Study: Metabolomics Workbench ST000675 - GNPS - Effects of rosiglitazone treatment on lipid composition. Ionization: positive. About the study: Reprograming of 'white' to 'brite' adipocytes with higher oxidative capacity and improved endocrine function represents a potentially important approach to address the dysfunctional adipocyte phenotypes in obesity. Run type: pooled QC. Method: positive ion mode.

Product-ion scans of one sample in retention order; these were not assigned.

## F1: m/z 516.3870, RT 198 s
mz,intensity
111.0473,4
199.0964,9
309.2923,6
339.2856,1
499.3623,100
516.3829,19

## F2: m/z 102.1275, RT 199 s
mz,intensity
57.0714,2
58.0686,10
59.9049,1
60.0482,94
60.0836,15
72.0838,2
74.0991,6
102.1295,100

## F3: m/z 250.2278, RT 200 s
mz,intensity
59.0613,4
66.0362,1
84.0801,2
107.0639,1
124.0879,30
149.0686,4
166.1327,41
208.1792,57
250.2283,100

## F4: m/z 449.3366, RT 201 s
mz,intensity
59.0636,32
282.9423,1
432.3245,3
449.3316,100

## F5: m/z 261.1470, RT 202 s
mz,intensity
98.9774,100
99.9816,28
140.0032,41
141.0034,33
159.0356,6
159.9973,12
160.0331,24
201.0672,69
201.1068,26
219.1039,28

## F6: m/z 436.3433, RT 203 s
mz,intensity
71.0882,1
113.1296,2
136.0520,1
149.0234,71
167.0332,11
261.1513,4
279.1533,10
279.1690,2
353.2180,4
391.2811,70
401.2883,1
419.3517,2
419.3770,3
436.3405,100

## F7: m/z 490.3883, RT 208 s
mz,intensity
55.0568,1
83.0883,7
100.1128,38
151.0913,6
151.1048,2
189.1683,3
305.2890,2
378.0964,4
407.1842,9
455.2975,3
455.3290,7
455.3563,1
473.3345,5
490.3841,100

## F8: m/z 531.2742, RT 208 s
mz,intensity
91.0509,1
119.0879,30
133.0624,9
187.1113,1
243.1032,2
263.1346,1
397.1910,9
397.2191,6
411.1801,6
469.0988,1
513.2823,5
531.2778,100

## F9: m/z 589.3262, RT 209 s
mz,intensity
59.0630,14
218.0779,2
219.0799,2
466.9401,3
544.3924,4
589.3237,100

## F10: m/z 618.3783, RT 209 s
mz,intensity
88.1129,29
88.1171,8
573.3239,9
618.3816,100

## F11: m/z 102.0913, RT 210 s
mz,intensity
53.0065,1
57.0736,1
58.0690,11
60.0478,100
60.0845,23
61.0689,1
72.0845,2
74.0991,8
102.0934,89

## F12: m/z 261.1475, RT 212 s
mz,intensity
98.9783,100
99.9800,25
140.0028,34
141.0065,32
158.9988,22
159.0312,25
160.0007,24
160.0340,47
200.0576,7
201.0170,7
201.0627,21
201.0890,7
203.0632,16
219.0487,9

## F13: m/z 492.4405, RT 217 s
mz,intensity
100.1119,5
102.1285,40
251.0437,24
307.1098,26
341.0145,5
363.1680,77
397.0825,6
411.0786,6
411.1052,20
419.2315,55
419.2664,4
429.1031,4
447.3497,4
475.2960,100

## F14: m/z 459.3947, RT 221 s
mz,intensity
59.0636,50
69.0469,6
272.1405,3
401.3456,13
459.3920,100

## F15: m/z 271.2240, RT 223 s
mz,intensity
59.0644,35
100.1114,11
187.1457,77
210.9756,49
211.0627,66
211.1366,33
217.1895,100

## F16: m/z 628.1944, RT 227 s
mz,intensity
207.0316,7
223.0627,24
241.0744,3
266.9983,23
281.0504,20
297.0816,6
341.0186,18
355.0695,87
371.1001,100
429.0880,15
445.1196,26
593.1509,7
611.1682,5
628.1946,57

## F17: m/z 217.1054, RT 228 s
mz,intensity
54.9850,11
59.0602,11
59.0636,25
98.9763,100
158.0087,83
175.9809,20
200.0952,21

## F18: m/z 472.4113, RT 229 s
mz,intensity
59.0626,28
203.0670,4
302.1526,11
391.3269,12
413.2469,6
413.2765,59
414.2647,24
423.3500,6
427.3145,29
431.2418,7
437.3450,7
437.3892,7
455.3801,10
472.4158,100

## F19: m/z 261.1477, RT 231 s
mz,intensity
98.9751,100
99.9826,19
113.0624,10
139.9994,10
140.0101,9
141.0012,23
141.0386,10
158.9975,11
159.0315,37
159.9885,16
160.0352,44
201.0619,16
203.0664,9
220.0631,8

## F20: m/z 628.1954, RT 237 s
mz,intensity
207.0329,8
223.0623,21
266.9993,24
281.0504,20
297.0788,14
341.0178,15
355.0695,100
371.0994,87
429.0829,21
445.1171,31
593.1570,10
611.1660,11
611.2863,11
628.1954,70

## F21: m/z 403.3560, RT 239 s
mz,intensity
135.0768,7
175.1046,22
179.0898,15
189.1306,23
344.2044,21
385.3290,33
385.3534,100

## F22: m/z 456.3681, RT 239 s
mz,intensity
88.1159,10
102.1308,6
165.0943,5
351.3134,14
379.3109,7
415.2593,22
415.2776,22
415.2946,22
439.3507,100

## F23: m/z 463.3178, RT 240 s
mz,intensity
139.0772,3
147.0668,2
223.0621,3
342.0168,11
400.9926,3
402.3843,3
403.3362,3
403.3561,3
403.3872,3
430.0894,9
445.3515,5
445.3804,10
446.1171,7
463.3138,100

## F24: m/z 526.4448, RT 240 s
mz,intensity
88.1113,61
89.0565,20
133.0626,54
133.0871,12
327.1960,56
341.1775,48
341.3129,48
375.2372,80
413.2694,100
491.3814,57
509.3161,23
509.3607,23
509.4068,35

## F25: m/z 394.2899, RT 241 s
mz,intensity
71.0864,6
121.0237,8
149.0221,41
150.0242,69
151.0277,100
152.0336,9
281.1675,13

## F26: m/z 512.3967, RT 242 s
mz,intensity
133.0904,7
155.0693,7
177.0899,6
243.1744,6
263.1756,6
319.2260,7
327.1980,17
327.2942,5
365.2711,6
417.3385,22
435.3463,67
452.3777,22
477.3749,13
512.3987,100

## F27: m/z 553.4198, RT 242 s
mz,intensity
59.0627,100
163.1256,27
270.9959,11

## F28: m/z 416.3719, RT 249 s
mz,intensity
88.1137,32
129.0555,5
245.2320,4
255.1995,3
299.1765,9
337.3096,5
337.3182,4
339.3191,4
357.2699,5
371.3286,9
399.1933,9
399.2553,16
399.3367,68
416.3735,100

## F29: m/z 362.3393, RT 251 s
mz,intensity
108.0490,5
164.0813,3
262.1168,4
262.1628,5
278.1508,25
279.2216,6
304.1704,3
306.1644,3
306.1881,23
307.1939,11
320.2021,6
327.2400,3
346.2218,14
362.3420,100

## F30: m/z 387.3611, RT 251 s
mz,intensity
59.0635,48
152.0604,12
153.0671,14
173.1276,38
215.0152,14
215.1353,12
223.0253,13
261.2257,18
308.9974,20
327.0757,100
327.0895,42
338.3160,16
342.1040,40
370.3390,11

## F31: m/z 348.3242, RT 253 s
mz,intensity
69.0389,4
98.9839,12
113.0610,37
119.0881,3
174.9820,4
174.9991,6
176.9872,4
247.1185,6
252.9931,26
313.2818,4
331.0055,39
331.2774,4
331.2953,9
348.3276,100

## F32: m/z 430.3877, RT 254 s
mz,intensity
88.1134,2
96.0864,1
98.0967,1
102.1254,1
156.1378,4
166.0947,1
174.1470,12
297.2801,12
347.2205,1
353.3454,3
395.2454,1
395.3557,2
413.3431,1
430.3875,100

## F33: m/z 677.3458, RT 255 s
mz,intensity
227.2023,12
617.2093,34
677.3412,100

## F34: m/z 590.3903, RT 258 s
mz,intensity
59.0659,100
510.4437,76
549.2954,39

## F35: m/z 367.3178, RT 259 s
mz,intensity
88.1140,4
102.0935,1
201.0466,1
209.0868,2
220.9654,1
222.1419,1
263.0262,5
266.1497,1
279.0905,2
280.1006,11
307.0082,2
350.1953,6
367.3197,100

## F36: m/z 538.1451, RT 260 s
mz,intensity
191.0006,6
207.0307,44
209.0072,2
223.0632,92
225.0480,2
281.0500,100
297.0853,21
299.0622,13
359.9503,2
415.0338,5
453.0664,3
503.0955,6
503.1152,4
521.1151,40

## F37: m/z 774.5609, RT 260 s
mz,intensity
184.0725,20
185.0752,1
756.4480,1
756.5517,50
774.5578,100

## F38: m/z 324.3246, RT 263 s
mz,intensity
84.0831,1
86.0984,1
88.1123,1
139.0139,2
149.0235,1
181.0560,3
201.0462,3
223.1069,9
223.1453,1
241.1558,2
279.0934,17
282.1804,8
307.1762,4
324.3259,100

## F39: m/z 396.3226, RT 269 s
mz,intensity
59.0629,61
115.0560,4
117.0702,13
275.2352,2
292.2640,24
336.0410,1
338.3483,4
396.3283,100

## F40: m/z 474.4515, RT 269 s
mz,intensity
147.0207,8
148.0265,3
165.0350,4
210.9918,3
306.0396,3
361.0978,5
361.1953,4
362.0974,5
362.2019,3
411.3932,7
414.2669,3
417.1583,23
418.1627,100
418.2683,5

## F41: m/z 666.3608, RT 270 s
mz,intensity
197.0768,2
610.2245,2
613.4922,2
621.3184,16
631.4796,5
666.3671,100

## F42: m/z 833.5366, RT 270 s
mz,intensity
217.1620,10
219.1782,15
346.1819,4
417.1513,9
486.2321,6
498.2283,9
524.2764,7
562.3271,8
592.2640,32
592.2872,5
648.3284,16
704.3773,11
742.4471,9
833.5443,100

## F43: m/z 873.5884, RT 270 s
mz,intensity
227.2011,100
283.2587,31
309.2764,20
459.2860,39
829.5180,53
843.3618,13
865.0945,67

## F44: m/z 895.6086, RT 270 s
mz,intensity
227.2031,8
309.2762,7
396.3315,4
415.2565,1
451.3713,1
463.2782,3
467.2310,3
810.5104,2
864.3952,2
878.6200,1
887.1168,11
895.6140,100

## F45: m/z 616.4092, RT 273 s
mz,intensity
59.0615,7
59.0691,2
483.1271,2
557.1555,12
581.3527,3
581.3936,8
581.4506,20
616.4070,100

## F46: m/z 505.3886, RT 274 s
mz,intensity
109.0639,3
151.0771,5
177.0879,4
189.1319,7
193.0790,4
193.1201,4
235.1735,6
385.3521,8
403.3575,5
417.3750,31
417.3955,5
445.3622,16
445.3843,6
505.3916,100

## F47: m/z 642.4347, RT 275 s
mz,intensity
119.0859,3
385.2957,5
456.1283,4
505.3498,8
509.1850,4
511.1846,4
512.1959,14
513.1927,10
568.2527,7
569.2518,8
569.2788,3
625.3228,100
625.4081,14
642.4438,4

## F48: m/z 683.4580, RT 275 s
mz,intensity
223.0550,2
280.1153,3
336.1798,3
337.1827,2
454.1236,5
509.1850,4
510.1892,13
511.1928,19
566.2485,5
567.2514,17
621.3104,3
622.3137,17
623.3146,100
624.3109,3

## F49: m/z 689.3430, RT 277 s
mz,intensity
69.0476,13
621.3191,3
629.3152,15
629.3417,2
647.3340,2
689.3505,100

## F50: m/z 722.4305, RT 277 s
mz,intensity
101.1086,1
102.1287,19
223.0487,1
271.2046,1
335.1766,1
433.1548,2
453.1239,2
509.1827,6
565.2470,4
621.3093,93
722.4223,100

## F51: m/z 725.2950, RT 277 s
mz,intensity
102.1280,3
104.0693,2
623.3162,4
624.3148,5
643.2919,100
684.2275,9
684.2471,4
725.2906,45

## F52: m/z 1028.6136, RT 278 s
mz,intensity
391.2806,3
509.1807,4
565.2445,6
621.3074,100
638.3371,35
1028.6085,11

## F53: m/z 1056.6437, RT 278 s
mz,intensity
271.2020,1
419.3170,2
509.1766,3
509.1939,1
565.2457,7
621.3074,100
638.3354,39
643.2833,1
666.3810,2
1056.6427,12

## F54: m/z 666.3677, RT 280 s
mz,intensity
223.0508,2
271.2049,1
279.1139,2
335.1767,2
433.1539,3
453.1211,3
509.1832,12
565.2461,9
621.3088,100
666.3662,100

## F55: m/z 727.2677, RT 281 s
mz,intensity
184.0737,3
310.2863,1
477.1157,2
622.3136,2
643.2864,5
644.2869,1
644.3086,5
645.2961,29
683.2226,2
683.2825,100
685.2439,1
685.3252,2
686.2307,23
727.2716,21

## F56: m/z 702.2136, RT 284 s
mz,intensity
207.0324,5
223.0640,13
266.9989,12
281.0516,18
297.0834,8
341.0182,26
355.0704,58
371.1017,52
429.0890,38
445.1208,36
519.1386,3
644.2964,6
667.1771,12
702.2123,100

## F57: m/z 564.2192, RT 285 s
mz,intensity
197.0762,7
259.0920,6
313.0525,40
375.0662,3
391.0881,11
391.1039,13
391.1237,5
409.1095,6
469.1447,100
501.9448,2
502.0159,3
529.8828,3
529.9067,2
564.2244,27

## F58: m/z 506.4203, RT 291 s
mz,intensity
88.1134,100
175.1128,9
277.2181,9
302.2234,8
319.2271,14
386.3509,16
400.3677,10
404.3680,13
417.3762,16
418.3745,60
428.3451,12
428.3579,10
429.3469,9
446.3734,74

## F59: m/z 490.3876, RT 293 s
mz,intensity
59.0664,3
83.0885,7
100.1136,58
165.0912,3
167.0334,2
263.1408,7
306.1905,4
325.9788,4
407.2191,6
431.3366,14
432.3573,5
457.3636,9
473.1403,4
490.3922,100

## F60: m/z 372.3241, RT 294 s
mz,intensity
59.0639,3
88.1103,5
102.1303,5
109.1026,6
117.0723,19
239.2358,20
250.9928,3
268.2603,16
327.0143,2
327.0831,13
327.2026,2
355.1140,53
355.2273,4
372.3260,100
